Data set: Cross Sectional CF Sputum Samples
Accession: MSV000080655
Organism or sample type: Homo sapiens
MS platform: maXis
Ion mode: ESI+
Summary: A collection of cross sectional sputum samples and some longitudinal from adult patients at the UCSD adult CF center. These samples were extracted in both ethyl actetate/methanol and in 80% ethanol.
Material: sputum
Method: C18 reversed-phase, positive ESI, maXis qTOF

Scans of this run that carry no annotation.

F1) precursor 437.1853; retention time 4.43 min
30-100%: 437.1845 | 5-30%: 82.9036	101.0700	119.0525	120.0527	121.0701	132.0854	134.9297	135.0891	149.0465	160.9914	175.0473	183.9975	203.0031	213.1055	216.0324	221.1262	222.0674	228.1465	245.0645	267.1364	271.1940	272.9615	303.0982	355.2082	379.1897	405.2660	411.9931

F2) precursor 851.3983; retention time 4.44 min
30-100%: 437.1868 | 5-30%: 102.0179	128.0759	132.1448	133.0515	169.1061	173.0642	179.9823	181.0696	184.0464	200.1690	218.0710	233.0069	251.1647	252.1551	283.1049	436.2274	438.1901	442.1851	475.0592	554.8002	603.1641	607.3309	647.3242	670.8181	782.5698	807.9980	809.0043

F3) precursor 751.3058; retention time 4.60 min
30-100%: 437.1850	438.1888 | 5-30%: 146.9577	184.0481	249.1464	277.1389	337.0928	337.2247	338.0955	348.1879	439.1873 | 0-5%: 136.0449	215.1157	415.2194	641.2775

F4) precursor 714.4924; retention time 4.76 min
30-100%: 282.2641 | 5-30%: 119.0540	252.2519	282.3060	283.2663	300.2746	301.2738 | 0-5%: 281.1147	284.2731	437.1824

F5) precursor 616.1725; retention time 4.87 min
30-100%: 557.1567	616.1722 | 5-30%: 104.0687	104.0869	109.0670	121.0766	135.0890	159.0797	161.1225	172.9986	187.1010	189.0970	200.0704	205.0220	280.1454	293.1505	335.1903	337.0820	339.2840	361.1902	441.6539	484.2495	489.8345	497.1742	555.1652	556.1736	558.1600	614.1730

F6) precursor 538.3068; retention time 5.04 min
30-100%: 339.2775	340.2788 | 5-30%: 83.0466	93.0333	95.8919	97.0247	97.0649	102.0199	104.0707	120.0329	125.0670	135.0843	149.1045	154.9761	155.9901	181.9953	184.0497	186.0554	191.1601	195.0958	206.8822	245.2852	266.2465	302.0604	339.8286	364.0559	460.2275	481.1483

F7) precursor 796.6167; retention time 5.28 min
30-100%: 184.0500 | 5-30%: 104.0745	124.9670	146.9551	185.0537	735.5242	736.5302	794.5949	796.6183 | 0-5%: 590.5517	654.5496

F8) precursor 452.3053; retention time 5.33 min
30-100%: 280.2822	281.2868 | 5-30%: 84.0418	112.0779	114.8911	135.0081	135.0889	141.8268	149.1021	152.0543	154.9825	169.1084	191.0816	210.1753	238.9467	276.0145	278.3081	280.3425	282.2923	298.2971	299.3008	337.2599	348.1801	378.2723	393.3087	407.2810	449.2691	450.2345

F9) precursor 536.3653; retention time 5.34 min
30-100%: 184.0487 | 5-30%: 86.0584	98.9451	111.0855	142.0589	176.9644	178.9767	185.0524	194.9798	199.0087	239.0696	246.7945	258.0939	260.0256	261.2613	264.2519	294.1588	310.0002	339.2741	340.2948	352.2689	353.2978	404.3415	458.1614	474.3092	533.2684	534.2794	534.5397

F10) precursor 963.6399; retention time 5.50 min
30-100%: 341.2911	482.3166 | 5-30%: 99.0430	106.0171	175.1076	184.0502	207.1026	210.0659	216.0401	233.1494	262.0365	301.7048	342.2947	346.0616	398.9313	464.3037	465.3074	482.3901	483.3206	517.2896	526.2875	546.3354	600.5154	642.3801	685.4234	724.5182	756.5410	901.6716

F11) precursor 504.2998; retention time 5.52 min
30-100%: 121.0357	135.0497	165.0649	247.1871	291.2176	292.2199	341.2918	342.2940	421.2159	461.2584	462.2592 | 5-30%: 126.8725	132.0670	135.0884	137.1001	147.0547	150.9872	171.0428	194.9804	210.0975	232.0744	239.1649	248.1938	308.8042	336.2430	336.3281	381.1684	504.3068

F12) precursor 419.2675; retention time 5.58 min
30-100%: 419.2677 | 5-30%: 81.0292	109.0670	111.0048	112.0148	128.9323	129.0611	154.9885	155.0355	157.0361	208.1568	244.9957	283.2493	293.1189	294.1794	384.1528 | 0-5%: 147.1927	177.1340	204.0694	280.8379	281.1478	326.1958	333.1647	360.1595	367.3483	417.2185	417.2632	417.6856

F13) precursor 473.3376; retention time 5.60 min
30-100%: 473.3387 | 5-30%: 88.0382	134.0579	185.0939	228.0651	281.0911	284.1627	297.3111	298.2972	420.2736	470.3982 | 0-5%: 140.0375	251.0290	268.2941	278.1159	279.1446	280.1415	299.2957	305.1408	308.1583	385.9433	400.7359	431.0645	434.6837	452.3927	455.3404	470.9901	471.3094

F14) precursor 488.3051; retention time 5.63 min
30-100%: 176.9683	445.2619	446.2653 | 5-30%: 106.9179	120.9377	145.9696	146.9516	163.0844	165.0658	179.0471	194.9819	210.9399	218.1560	219.1524	222.1590	226.2315	242.2259	291.2881	294.2919	313.3098	365.2929	427.2538	428.2375	428.2504	447.2680	473.4122	486.4131	488.3076

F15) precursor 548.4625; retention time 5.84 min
30-100%: 219.1544	270.2635	548.4612 | 5-30%: 220.1580	271.2673

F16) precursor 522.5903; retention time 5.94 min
30-100%: 522.5894 | 5-30%: 79.0135	86.0585	107.0537	120.0439	133.0721	177.0839	184.0483	240.2486	270.2956	339.2734	340.2764	508.4074	520.5842 | 0-5%: 94.0355	123.0472	124.9626	140.0423	227.1804	268.2878	290.0579	327.1914	381.3022	397.6935	439.6844	479.0144	480.5123	507.5247

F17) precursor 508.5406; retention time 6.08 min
30-100%: 508.5406 | 5-30%: 85.0652	109.0319	195.0824	256.2453	270.2992	284.2818 | 0-5%: 86.0697	102.0581	133.0539	134.9714	144.1142	149.9218	195.8579	225.1237	254.2654	254.8205	268.2751	272.2429	283.1721	284.0694	285.2828	312.3188	354.9425	359.8546	423.4470	469.3874	506.5199

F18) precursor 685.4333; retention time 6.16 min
30-100%: 685.4339 | 5-30%: 353.2521	614.2579	669.3151	669.3342 | 0-5%: 95.0468	113.0274	137.0815	148.0939	167.0593	180.9999	185.0507	192.2378	269.2330	299.2477	323.1690	356.0628	397.3645	497.2631	502.3828	552.3320	607.4041	609.3953	609.4446	613.2709	627.5330	665.4943	670.3340

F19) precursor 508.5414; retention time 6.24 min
30-100%: 508.5427 | 5-30%: 114.0594	133.0654	142.9137	184.0489	263.2129	284.2734	385.1711	433.1523 | 0-5%: 89.0245	121.0746	140.1201	148.0602	177.9185	256.2467	257.2527	258.2499	270.3125	285.2777	324.1279	325.2671	363.0559	366.2600	427.3381	453.2142	492.5429	502.8249	506.8762

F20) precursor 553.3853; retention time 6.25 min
30-100%: 313.1684	553.3834 | 5-30%: 223.0450	225.0207	263.1786	299.0494	311.2791	314.1706	355.0583	550.6229	551.6302 | 0-5%: 315.1732	509.5482	534.5519

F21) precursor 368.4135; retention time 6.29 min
30-100%: 368.4128 | 5-30%: 103.8497	105.0363	107.0516	117.0153	117.0368	119.0503	121.0679	143.0751	147.0919	147.8738	148.0939	151.0460	159.0898	161.1067	175.1270	187.1272	194.1086	196.1889	199.1323	203.1588	217.1793	224.0478	234.2132	259.2257	296.3419	324.3103	353.2175

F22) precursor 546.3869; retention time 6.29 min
30-100%: 119.0525	374.3685	375.3747 | 5-30%: 81.0310	98.0618	105.0366	107.0159	109.0608	110.0703	119.0763	135.0922	141.9998	183.0197	207.2171	240.1376	262.2404	282.2925	305.1282	331.3254	379.2592	393.3799	401.2178	435.1524	472.3426	508.4926	508.5463	528.3688	544.4999

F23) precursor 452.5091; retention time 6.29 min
30-100%: 452.5105 | 5-30%: 123.0825	133.0629	149.0003	212.1777	214.2330	226.2335	230.2291	238.2282	238.9315	241.1956	242.2713	254.2645	255.0360	280.2719	294.0533	320.1455	327.0786	340.8118	342.1821	394.1335	395.2630	409.1048	436.4721	437.4820	446.2155	449.3832	450.4619

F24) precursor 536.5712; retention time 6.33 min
30-100%: 282.2642	536.5748 | 5-30%: 83.0449	85.9534	105.0366	106.9657	159.0873	184.0541	195.0766	207.0999	231.1019	239.1129	250.1260	254.2350	281.2713	283.2677	285.3169	299.2854	310.2963	327.3209	337.1005	363.1498	364.3406	400.1713	441.6584	470.4471	477.2410	520.5685

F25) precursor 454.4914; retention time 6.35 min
30-100%: 452.4715	452.5118	454.4922 | 5-30%: 95.0470	109.0652	121.0703	129.0366	137.0981	178.1468	200.1805	212.2193	214.2305	226.2409	228.2090	228.2330	230.2326	255.2111	257.2829	282.3065	284.2804	295.1732	329.1259	332.3256	354.1267	391.7580	409.4555	436.4761	450.3919

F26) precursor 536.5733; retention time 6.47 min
30-100%: 282.2647	536.5715 | 5-30%: 171.1055	206.0370	270.3010	281.2780	283.2729	284.2757	297.2533	299.2934	330.2844	340.3535	395.1646	518.5569	520.5733	527.1390	534.5399 | 0-5%: 81.0400	86.0586	88.0403	102.0581	133.0561	221.1175	279.2348	284.3209	308.9725	363.1657	468.0703

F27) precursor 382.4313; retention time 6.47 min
30-100%: 382.4312 | 5-30%: 95.0511	157.0003	159.9789	174.0990	184.0435	214.2361	216.2488	226.2347	228.1196	270.3010	292.1409	311.7077	314.1202	323.7915	324.3247	332.7023	344.1490	368.3440 | 0-5%: 151.0339	153.0738	186.1995	209.0933	243.2783	377.1371	377.1911

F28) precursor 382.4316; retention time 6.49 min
30-100%: 382.4319 | 5-30%: 81.0294	91.0172	95.0528	109.0683	126.1013	158.1601	159.0977	172.1111	200.1384	203.0772	214.2394	215.0666	233.2502	237.0673	270.2589	278.1400	284.2741	293.2331	303.1438	313.1665	335.1404	338.3398	347.2952	358.2992	360.3191	380.0310	380.4070

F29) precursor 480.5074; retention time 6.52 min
30-100%: 480.5081 | 5-30%: 228.2118	254.2646	256.2487	257.2501	478.5269 | 0-5%: 88.0422	89.0434	97.0818	102.0582	104.9675	116.0774	121.0659	130.1014	144.1143	149.0710	239.2179	243.2662	259.2672	263.1099	269.2369	274.2379	298.2961	326.3224	340.2879	368.3903	392.7897	461.4153

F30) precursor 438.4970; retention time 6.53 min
30-100%: 438.4965 | 5-30%: 103.0006	127.1193	136.0617	164.9565	166.0435	184.1732	215.2399	227.1899	240.2497	399.7865 | 0-5%: 124.0554	139.0842	149.9146	155.0038	201.7703	212.0855	242.2563	270.2981	287.0630	345.1829	370.3503	371.7787	405.1426	420.9067	433.6659	436.4638	436.8844

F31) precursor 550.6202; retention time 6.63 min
30-100%: 313.1661	550.6246 | 5-30%: 120.0592	123.0870	168.0168	168.8399	179.0819	187.0523	221.1706	225.0255	226.1210	256.2377	270.2596	283.2856	284.1965	284.2841	286.2715	299.3305	303.1675	309.8396	314.1659	316.3014	326.3363	407.4581	456.0879	493.2949	508.5387	534.5494

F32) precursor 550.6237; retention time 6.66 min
30-100%: 313.1673	550.6203 | 5-30%: 46.9789	93.0354	125.0626	176.1828	230.8692	233.0615	256.2567	263.1775	270.2633	270.3022	282.2960	284.2769	291.2442	294.3467	297.2496	311.2756	314.1701	344.3037	375.3784	376.3805	393.2855	469.2491	494.5596	508.5399	508.5734	548.6036

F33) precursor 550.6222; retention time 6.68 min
30-100%: 550.6205 | 5-30%: 87.0335	119.0589	129.0204	134.0325	142.9110	149.0390	176.1193	179.0550	188.0377	209.0958	221.1230	236.2224	253.2451	263.1786	270.2632	283.2417	311.2827	313.1720	313.2112	351.2361	376.3531	429.0609	494.5645	508.5342	508.5663	547.5907	548.6058

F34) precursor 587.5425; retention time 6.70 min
30-100%: 587.5423 | 5-30%: 90.0274	104.0708	107.0516	117.0196	138.0798	161.1075	183.0628	195.0738	206.8653	222.1207	243.1665	269.0794	292.2528	309.3288	313.1799	382.3046	438.5056	483.3710	499.4689	511.3792	524.5630	535.4966	557.2095	558.4349	583.7930	585.3693	585.4584

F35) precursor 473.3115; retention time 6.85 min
30-100%: 249.0501	305.1160	361.1813	362.1843 | 5-30%: 173.0098	305.1649	306.1189	417.2429 | 0-5%: 347.1688	363.1843	419.2530	473.3182

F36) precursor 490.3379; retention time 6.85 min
30-100%: 305.1169	361.1824	417.2456 | 5-30%: 249.0493	306.1183	362.1851	418.2490	473.3087 | 0-5%: 419.2546	474.3123

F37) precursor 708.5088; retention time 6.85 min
30-100%: 184.0498	551.3231	552.3270	607.3862	608.3893	663.4460	664.4556 | 5-30%: 119.0525	185.0533	227.1595	236.1585	239.0576	297.9390	335.1688	439.2095	455.1330	465.8362	495.2593	496.2668	499.2379	503.1098	554.3320	605.4462	665.4582	667.2299	686.4261	704.5193	706.5189

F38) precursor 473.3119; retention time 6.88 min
30-100%: 249.0500	305.1151	361.1818 | 5-30%: 90.0427	124.0487	126.0254	142.1328	147.0907	153.0273	154.9939	171.0381	198.2415	205.0254	249.9158	250.0497	276.1342	301.9957	306.1147	307.1200	320.2849	362.1844	376.3812	404.2348	417.2448	417.2846	419.2553	471.2632	473.3099

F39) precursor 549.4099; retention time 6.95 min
30-100%: 114.0318	117.0541	121.0679	133.0559	144.0574	146.0636	165.0686	166.0653	167.0671	169.1689	175.0710	177.0877	188.0761	265.1417	303.8810	309.1834	310.1862	310.2212	357.1255	360.2354	419.2193	422.2368	480.5083	487.2997	508.5557	509.5482	547.3340	547.5133

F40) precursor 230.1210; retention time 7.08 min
30-100%: 91.9301	124.0570	165.0560	230.1185 | 5-30%: 49.0454	54.0152	91.0190	106.0153	107.0240	135.0523	141.0208	148.0605	148.1402	149.0549	170.0514	175.0712	189.1194	190.0529	190.0776	197.0870	213.0914	214.0735

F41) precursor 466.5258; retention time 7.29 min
30-100%: 466.5270 | 5-30%: 90.1219	167.0184	170.1317	179.0261	184.0462	184.9266	190.9858	206.0885	223.0760	233.9336	242.2592	243.2939	250.0602	252.9356	260.8247	287.8346	291.1835	294.3027	295.2960	303.8673	319.8543	322.0018	338.0359	358.1558	364.7777	380.2088	419.3905

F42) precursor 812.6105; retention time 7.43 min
30-100%: 184.0487 | 5-30%: 86.0641	97.0661	112.9408	136.0477	167.0081	184.0807	185.1131	197.1092	201.1013	209.0761	215.0430	226.1005	227.0398	274.0745	304.1169	337.2760	339.2358	339.2857	341.2821	473.2629	474.3577	518.3126	605.5444	650.8785	706.5193	738.3465	742.8313

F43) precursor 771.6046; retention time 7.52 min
30-100%: 184.0493 | 5-30%: 87.0206	123.1157	124.9723	185.0617	186.1153	204.0896	228.1165	261.1461	329.1869	354.1562	450.2394	454.9466	462.7607	467.8336	475.3063	483.1790	528.3217	553.8362	580.9772	617.8159	622.7967	622.8909	626.7271	652.7917	657.0957	703.8216	755.7164

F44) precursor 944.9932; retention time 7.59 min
30-100%: 115.0533	157.9034	191.0984	245.1051	292.1511	337.2578	358.0015	394.2089	494.0460	494.1786	532.8093	684.8441	705.9752	706.8734	709.8203	749.7227	758.6102	763.3098	792.7241	815.6450	855.0682	857.1738	858.8159	866.7980	873.5645	905.9637	942.3726	944.9962
